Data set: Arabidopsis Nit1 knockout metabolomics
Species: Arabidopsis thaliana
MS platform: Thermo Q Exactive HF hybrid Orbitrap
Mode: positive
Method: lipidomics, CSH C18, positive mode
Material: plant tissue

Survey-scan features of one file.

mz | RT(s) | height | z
150.027 | 571 | 3.2e6 | -
1024.871 | 571 | 8.6e5 | 1
995.863 | 571 | 5.3e5 | -
130.161 | 571 | 5.0e5 | -
687.682 | 573 | 5.0e6 | 1
727.674 | 573 | 3.5e6 | 1
704.708 | 573 | 1.9e6 | 1
896.789 | 573 | 1.1e6 | 1
743.649 | 573 | 5.8e5 | -
1068.351 | 574 | 2.9e6 | 1
1016.845 | 575 | 4.2e6 | 1
1021.800 | 575 | 2.0e6 | 1
780.667 | 575 | 7.3e5 | 1
369.352 | 575 | 7.0e5 | -
981.807 | 575 | 6.1e5 | 1
749.624 | 575 | 5.2e5 | 1
477.446 | 575 | 7.1e5 | -
133.590 | 578 | 1.4e6 | 3
133.701 | 578 | 1.1e6 | 3
812.639 | 578 | 9.8e5 | 1
795.613 | 578 | 9.3e5 | 1
133.812 | 578 | 8.1e5 | -
658.615 | 581 | 6.2e5 | 1
901.727 | 582 | 4.8e6 | 1
875.712 | 582 | 4.7e6 | 1
994.860 | 582 | 2.3e6 | 1
772.698 | 582 | 1.4e6 | 1
214.106 | 582 | 7.2e5 | -
144.175 | 584 | 7.0e5 | -
999.816 | 584 | 1.5e6 | 1
996.867 | 584 | 6.2e5 | -
414.270 | 585 | 9.1e5 | -
731.654 | 585 | 7.1e5 | 1
726.699 | 585 | 6.4e5 | 1
922.788 | 585 | 6.3e5 | 1
704.635 | 585 | 5.8e5 | 1
323.197 | 586 | 5.5e5 | -
682.651 | 589 | 4.2e6 | 1
966.828 | 589 | 9.4e5 | 1
708.667 | 589 | 9.1e5 | 1
350.255 | 589 | 7.3e5 | -
857.753 | 590 | 2.1e6 | 1
817.760 | 591 | 1.7e6 | 1
673.593 | 591 | 9.0e5 | -
834.787 | 591 | 6.5e5 | 1
687.607 | 592 | 1.2e6 | 1
679.619 | 592 | 9.0e5 | 1
160.076 | 593 | 1.8e6 | 1
209.081 | 593 | 1.2e6 | -
191.071 | 593 | 1.0e6 | -
817.686 | 593 | 9.4e5 | 1
812.730 | 593 | 3.3e6 | 1
545.509 | 593 | 1.8e6 | 1
1142.370 | 594 | 3.0e6 | 1
297.258 | 594 | 9.6e5 | 1
257.227 | 594 | 6.1e5 | -
664.604 | 595 | 8.5e5 | 1
203.180 | 595 | 7.9e5 | 1
369.352 | 595 | 7.0e5 | 1
424.794 | 595 | 5.8e5 | 2
725.564 | 595 | 5.8e5 | 1
191.180 | 596 | 6.6e5 | -
163.133 | 596 | 1.9e6 | -
214.078 | 596 | 1.8e6 | -
413.267 | 599 | 2.5e6 | -
477.446 | 599 | 1.2e6 | 1
672.630 | 599 | 7.6e5 | 1
209.081 | 600 | 1.2e6 | 1
216.923 | 600 | 7.2e5 | -
779.669 | 600 | 5.8e5 | 1
545.509 | 600 | 3.1e6 | 1
817.685 | 600 | 8.1e5 | -
818.688 | 602 | 5.1e5 | 1
302.145 | 602 | 2.1e6 | 1
144.175 | 602 | 6.4e5 | -
877.727 | 602 | 3.1e6 | 1
414.270 | 602 | 6.7e5 | 1
839.669 | 604 | 1.5e6 | 1
846.756 | 604 | 1.2e6 | 1
898.787 | 605 | 4.3e6 | 1
150.027 | 605 | 3.5e6 | -
774.714 | 605 | 2.1e6 | 1
903.743 | 605 | 1.5e6 | 1
687.609 | 605 | 1.3e6 | 1
191.071 | 605 | 1.1e6 | -
1010.891 | 605 | 5.3e5 | 1
670.651 | 606 | 8.9e5 | 1
1014.829 | 606 | 4.7e6 | 1
299.274 | 606 | 1.3e6 | 1
203.180 | 606 | 1.2e6 | 1
339.305 | 606 | 7.6e5 | 1
327.305 | 606 | 7.2e5 | -
217.195 | 606 | 7.0e5 | -
219.211 | 606 | 6.4e5 | -
271.243 | 606 | 5.4e5 | -
690.620 | 606 | 5.3e5 | 1
245.227 | 606 | 5.2e5 | -
205.196 | 606 | 5.1e5 | -
191.180 | 606 | 5.1e5 | -
425.406 | 608 | 2.1e6 | 1
1022.892 | 608 | 1.8e6 | 1
1019.785 | 608 | 1.4e6 | 1
747.609 | 608 | 1.0e6 | 1
739.581 | 608 | 6.3e5 | -
1028.851 | 608 | 7.6e5 | 1
1027.847 | 609 | 1.1e6 | -
929.759 | 609 | 7.3e5 | 1
924.803 | 610 | 1.8e6 | 1
160.076 | 610 | 1.5e6 | -
681.634 | 610 | 2.4e6 | 1
413.267 | 611 | 2.2e6 | 1
323.197 | 611 | 5.6e5 | -
214.102 | 611 | 1.3e6 | -
317.115 | 611 | 5.3e5 | -
686.646 | 612 | 2.7e6 | 1
754.730 | 613 | 3.6e6 | 1
759.685 | 613 | 3.1e6 | 1
790.782 | 614 | 5.3e6 | 1
425.802 | 614 | 7.5e5 | 2
795.736 | 614 | 6.2e5 | 1
999.811 | 615 | 1.7e6 | 1
749.624 | 615 | 1.0e6 | 1
814.745 | 615 | 7.3e5 | 1
994.858 | 615 | 2.7e6 | 1
675.609 | 617 | 1.0e6 | 1
173.156 | 619 | 1.6e6 | 2
713.564 | 619 | 1.6e6 | 1
173.160 | 619 | 9.9e5 | 2
285.258 | 619 | 9.2e5 | 1
173.406 | 619 | 9.2e5 | -
243.211 | 619 | 8.4e5 | -
299.274 | 619 | 7.6e5 | 1
147.117 | 619 | 7.3e5 | -
1072.988 | 619 | 6.4e5 | 1
173.411 | 619 | 5.4e5 | -
845.716 | 620 | 2.3e6 | 1
1005.805 | 620 | 1.0e6 | 1
710.682 | 620 | 9.2e5 | 1
257.227 | 620 | 9.1e5 | -
796.741 | 620 | 7.2e5 | 1
161.133 | 620 | 6.6e5 | -
327.305 | 620 | 6.3e5 | 1
1071.986 | 620 | 5.9e5 | -
177.164 | 620 | 5.0e5 | -
297.258 | 620 | 8.6e5 | 1
944.829 | 620 | 6.2e5 | 1
271.243 | 620 | 5.7e5 | -
203.180 | 621 | 1.4e6 | 1
191.180 | 621 | 1.1e6 | -
808.550 | 621 | 9.4e5 | 1
404.778 | 621 | 8.9e5 | 2
369.352 | 621 | 7.7e5 | 1
217.195 | 621 | 6.8e5 | -
666.619 | 621 | 6.3e5 | 1
367.336 | 621 | 6.3e5 | 1
205.196 | 621 | 5.6e5 | -
233.113 | 622 | 6.6e5 | -
848.772 | 624 | 1.8e6 | 1
853.727 | 624 | 9.6e5 | 1
411.401 | 624 | 5.5e5 | 1
477.446 | 625 | 2.2e6 | 1
750.714 | 625 | 1.6e6 | 1
874.787 | 625 | 1.6e6 | 1
755.669 | 625 | 1.0e6 | 1
879.743 | 626 | 8.8e5 | 1
836.729 | 626 | 8.5e5 | 1
413.267 | 626 | 2.2e6 | -
131.163 | 626 | 2.6e6 | -
163.133 | 628 | 2.0e6 | -
414.270 | 628 | 6.9e5 | -
920.860 | 628 | 5.9e5 | 1
926.819 | 630 | 2.7e6 | 1
931.774 | 630 | 7.3e5 | -
932.778 | 630 | 7.2e5 | -
905.759 | 630 | 6.3e5 | -
840.760 | 630 | 5.7e5 | 1
711.607 | 630 | 4.8e6 | 1
900.803 | 630 | 1.9e6 | 1
689.625 | 630 | 9.1e5 | 1
203.180 | 631 | 1.2e6 | 1
327.305 | 631 | 6.8e5 | 1
217.195 | 631 | 6.2e5 | 1
692.636 | 631 | 6.2e5 | 1
132.139 | 631 | 6.0e5 | -
205.196 | 631 | 5.4e5 | -
191.180 | 631 | 5.3e5 | -
685.591 | 631 | 4.4e6 | 1
694.651 | 631 | 1.9e6 | 1
299.274 | 631 | 1.2e6 | 1
279.232 | 631 | 6.4e5 | -
245.227 | 631 | 6.3e5 | -
339.305 | 631 | 6.1e5 | 1
219.211 | 631 | 6.1e5 | -
413.802 | 631 | 5.3e5 | 2
395.368 | 631 | 5.2e5 | 1
271.242 | 631 | 5.0e5 | 1
699.606 | 632 | 1.1e6 | 1
885.748 | 635 | 5.7e5 | 1
214.106 | 635 | 6.1e5 | -
880.792 | 636 | 3.1e6 | 1
698.683 | 636 | 6.5e5 | 1
790.745 | 636 | 1.7e6 | 1
214.074 | 637 | 7.1e5 | -
795.701 | 637 | 6.6e5 | 1
409.384 | 638 | 1.6e6 | 1
787.716 | 638 | 1.3e6 | 1
821.716 | 638 | 8.4e5 | 1
323.197 | 638 | 5.2e5 | -
816.761 | 638 | 2.2e6 | 1
782.761 | 638 | 2.0e6 | 1
214.102 | 639 | 1.4e6 | -
392.779 | 639 | 1.0e6 | 2
749.625 | 639 | 9.4e5 | 1
214.071 | 639 | 5.0e5 | -
214.080 | 639 | 1.8e6 | -
1027.847 | 640 | 1.4e6 | 1
410.779 | 640 | 7.7e5 | 1
1022.892 | 640 | 3.1e6 | 1
847.732 | 640 | 2.7e6 | 1
784.550 | 641 | 1.0e6 | 1
395.368 | 641 | 6.7e5 | 1
141.001 | 642 | 4.7e6 | -
1074.000 | 642 | 1.4e6 | 1
173.660 | 642 | 1.3e6 | -
285.258 | 642 | 1.2e6 | 1
715.580 | 642 | 1.2e6 | 1
562.536 | 642 | 1.0e6 | 1
243.211 | 642 | 1.0e6 | -
299.274 | 642 | 8.6e5 | -
167.034 | 642 | 8.4e5 | -
173.664 | 642 | 8.2e5 | -
161.133 | 642 | 8.0e5 | -
327.305 | 642 | 7.5e5 | 1
173.910 | 642 | 7.2e5 | -
677.625 | 642 | 7.1e5 | -
175.149 | 642 | 7.0e5 | -
257.227 | 642 | 6.8e5 | -
492.405 | 642 | 6.7e5 | -
147.117 | 642 | 6.5e5 | -
135.117 | 642 | 5.9e5 | -
790.744 | 642 | 5.7e5 | -
678.628 | 642 | 5.1e5 | -
795.700 | 643 | 7.7e5 | 1
778.744 | 644 | 1.2e6 | 1
880.792 | 645 | 3.7e6 | 1
747.609 | 645 | 9.8e5 | 1
824.772 | 645 | 6.1e5 | 1
885.747 | 645 | 4.9e5 | 1
992.845 | 646 | 4.1e6 | 1
997.800 | 647 | 1.8e6 | 1
856.792 | 647 | 1.1e6 | 1
876.803 | 647 | 6.8e5 | 1
409.383 | 648 | 8.8e5 | 1
749.697 | 648 | 5.9e5 | 1
214.102 | 648 | 1.3e6 | -
902.819 | 649 | 1.1e6 | 1
907.774 | 649 | 5.2e5 | -
933.791 | 649 | 4.9e5 | -
830.776 | 650 | 1.4e6 | 1
928.834 | 650 | 9.3e5 | 1
302.145 | 651 | 2.3e6 | -
424.794 | 651 | 1.9e6 | 2
214.106 | 651 | 5.9e5 | -
150.027 | 653 | 3.8e6 | -
413.267 | 653 | 3.4e6 | 1
954.850 | 653 | 6.2e5 | 1
279.178 | 653 | 5.4e5 | -
411.786 | 654 | 9.7e5 | 2
317.115 | 654 | 5.5e5 | -
701.622 | 655 | 6.9e5 | 1
978.865 | 656 | 3.6e6 | 1
983.821 | 656 | 1.0e6 | 1
696.667 | 656 | 6.5e5 | 1
868.828 | 657 | 1.2e6 | -
890.764 | 657 | 6.0e5 | 1
409.384 | 657 | 5.2e5 | 1
897.862 | 657 | 5.1e5 | 1
939.913 | 658 | 8.0e5 | 1
806.535 | 658 | 1.3e6 | 1
403.771 | 658 | 1.1e6 | 2
614.575 | 658 | 1.1e6 | 1
423.399 | 658 | 9.7e5 | 1
913.779 | 659 | 3.0e6 | 1
613.572 | 659 | 1.5e6 | -
830.777 | 659 | 1.3e6 | 1
954.849 | 659 | 6.6e5 | 1
395.368 | 663 | 8.1e5 | 1
327.305 | 663 | 6.8e5 | 1
810.793 | 664 | 1.7e6 | 1
562.536 | 664 | 1.2e6 | 1
815.748 | 664 | 1.1e6 | 1
844.792 | 664 | 1.1e6 | 1
380.280 | 664 | 9.4e5 | -
850.598 | 664 | 9.2e5 | -
839.706 | 664 | 8.6e5 | 1
726.714 | 664 | 6.9e5 | 1
463.430 | 664 | 6.8e5 | 1
870.806 | 664 | 6.3e5 | -
325.290 | 664 | 6.2e5 | -
339.305 | 664 | 5.6e5 | -
369.352 | 664 | 5.3e5 | 1
849.747 | 664 | 5.1e5 | 1
226.952 | 665 | 8.8e5 | -
780.761 | 665 | 9.6e5 | 1
425.802 | 666 | 2.0e6 | 2
149.019 | 666 | 7.5e5 | -
913.779 | 667 | 1.4e6 | 1
613.572 | 667 | 5.6e5 | 1
908.823 | 667 | 5.3e6 | 1
1025.832 | 668 | 2.1e6 | -
398.387 | 668 | 7.4e5 | 1
1027.838 | 668 | 6.9e5 | -
279.153 | 668 | 1.2e6 | -
397.384 | 669 | 2.3e6 | -
562.536 | 669 | 1.1e6 | 1
279.146 | 669 | 5.0e5 | -
1020.876 | 670 | 5.4e6 | 1
953.811 | 670 | 2.7e6 | 1
1026.835 | 670 | 1.7e6 | -
747.609 | 670 | 1.5e6 | 1
681.635 | 670 | 1.3e6 | 1
327.305 | 670 | 6.2e5 | -
852.803 | 670 | 6.0e5 | 1
904.834 | 670 | 5.4e5 | 1
930.850 | 670 | 8.9e5 | -
1000.850 | 671 | 1.2e6 | 1
956.866 | 671 | 1.1e6 | 1
405.280 | 671 | 9.0e5 | 2
931.854 | 671 | 7.3e5 | -
214.102 | 672 | 1.6e6 | -
858.808 | 673 | 2.4e6 | 1
808.551 | 673 | 2.1e6 | 1
404.779 | 673 | 1.6e6 | -
323.197 | 673 | 6.2e5 | 1
885.827 | 674 | 5.0e5 | 1
144.175 | 674 | 7.2e5 | -
884.823 | 675 | 7.2e5 | -
915.794 | 676 | 2.9e6 | 1
613.572 | 676 | 1.4e6 | -
424.794 | 677 | 6.5e5 | 2
722.683 | 677 | 3.5e6 | 1
614.575 | 677 | 7.5e5 | -
917.801 | 677 | 7.3e5 | -
630.598 | 678 | 5.0e5 | 1
1006.897 | 678 | 1.8e6 | 1
727.638 | 678 | 1.7e6 | 1
846.808 | 679 | 5.2e6 | 1
413.802 | 679 | 1.3e6 | 2
851.763 | 679 | 9.5e5 | 1
551.556 | 679 | 7.0e5 | 1
411.786 | 679 | 6.2e5 | 2
826.598 | 679 | 5.7e5 | 1
1011.852 | 679 | 5.2e5 | 1
191.071 | 679 | 1.3e6 | -
236.073 | 680 | 1.5e6 | -
130.161 | 680 | 5.9e5 | -
369.353 | 680 | 5.9e5 | 1
279.142 | 680 | 5.3e5 | -
863.763 | 681 | 4.9e5 | -
150.027 | 682 | 4.2e6 | -
858.808 | 682 | 1.7e6 | 1
216.923 | 682 | 9.0e5 | -
903.795 | 683 | 1.9e6 | 1
924.855 | 683 | 5.3e5 | -
925.856 | 683 | 5.3e5 | 1
915.795 | 684 | 1.5e6 | 1
910.839 | 684 | 5.1e6 | 1
392.779 | 686 | 2.2e6 | 2
784.550 | 687 | 3.4e6 | 1
846.808 | 687 | 3.0e6 | 1
851.763 | 687 | 9.0e5 | 1
545.509 | 687 | 3.2e6 | 1
950.874 | 687 | 1.2e6 | 1
426.304 | 689 | 6.4e5 | -
681.635 | 689 | 5.4e6 | 1
698.661 | 689 | 2.0e6 | 1
1004.908 | 689 | 9.7e5 | 1
244.217 | 689 | 8.3e5 | 2
244.468 | 689 | 6.1e5 | -
244.225 | 689 | 5.1e5 | 1
997.815 | 690 | 1.2e6 | 1
425.802 | 690 | 1.1e6 | 1
1003.897 | 691 | 1.0e6 | -
880.834 | 691 | 6.1e5 | 1
414.270 | 692 | 7.1e5 | -
167.034 | 693 | 6.5e5 | -
317.115 | 693 | 5.3e5 | -
214.074 | 694 | 6.4e5 | -
1060.005 | 695 | 1.1e6 | -
404.779 | 695 | 1.0e6 | 2
397.384 | 695 | 7.7e5 | 1
891.794 | 696 | 1.8e6 | 1
853.779 | 696 | 5.9e5 | 1
917.810 | 696 | 5.1e5 | 1
848.823 | 697 | 4.8e6 | 1
912.855 | 697 | 3.0e6 | 1
613.572 | 697 | 1.9e6 | 1
1059.001 | 697 | 1.1e6 | -
808.550 | 697 | 1.0e6 | 1
551.556 | 697 | 9.4e5 | 1
